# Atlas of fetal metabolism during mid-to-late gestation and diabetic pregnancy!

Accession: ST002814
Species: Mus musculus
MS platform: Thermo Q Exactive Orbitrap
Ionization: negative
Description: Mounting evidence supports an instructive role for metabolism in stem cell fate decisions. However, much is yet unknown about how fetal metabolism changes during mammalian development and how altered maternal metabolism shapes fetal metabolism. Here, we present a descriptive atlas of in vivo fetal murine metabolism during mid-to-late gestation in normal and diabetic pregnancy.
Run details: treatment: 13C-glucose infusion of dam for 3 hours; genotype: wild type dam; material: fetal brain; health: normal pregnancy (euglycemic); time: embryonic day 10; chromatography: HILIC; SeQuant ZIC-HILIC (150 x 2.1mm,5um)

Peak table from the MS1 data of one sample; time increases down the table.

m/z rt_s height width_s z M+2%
254.116 120 2.6e6 12 - -
181.133 120 1.4e6 9 1 -
685.433 120 9.1e5 9 1 -
158.117 120 5.6e5 9 - -
200.128 120 4.3e5 12 - -
345.050 120 3.4e5 9 - -
157.086 120 3.0e5 14 - -
112.984 123 1.9e6 15 - -
103.039 126 7.9e5 24 - -
172.990 129 4.5e5 18 - -
149.000 132 4.8e6 22 - -
101.059 132 1.1e6 53 1 -
179.010 132 7.3e5 22 1 -
665.300 132 4.7e5 18 1 -
190.053 132 4.2e5 47 1 10
91.021 132 3.9e5 25 - -
115.039 135 9.1e5 34 1 -
121.013 145 5.5e5 13 - -
121.028 148 4.7e7 38 1 -
188.985 151 5.5e5 16 - -
121.013 151 5.3e5 16 1 -
121.062 151 3.8e5 28 1 -
121.023 151 3.2e5 32 - -
123.901 154 3.2e5 41 - -
130.930 158 9.3e5 25 - -
117.054 158 7.5e5 44 1 -
114.935 158 5.7e5 25 - -
132.928 158 4.0e5 25 - -
121.043 158 3.9e5 29 1 -
120.993 158 3.6e5 38 - -
121.064 158 3.5e5 44 1 -
121.014 158 3.5e5 25 1 -
105.935 158 3.5e5 32 - -
186.112 164 9.2e5 57 - -
87.044 170 6.1e5 45 - -
217.003 186 7.4e5 45 1 31
111.019 199 1.6e6 42 1 -
87.007 212 8.7e5 36 1 -
437.213 212 3.1e5 36 1 -
218.103 215 6.0e6 52 1 1
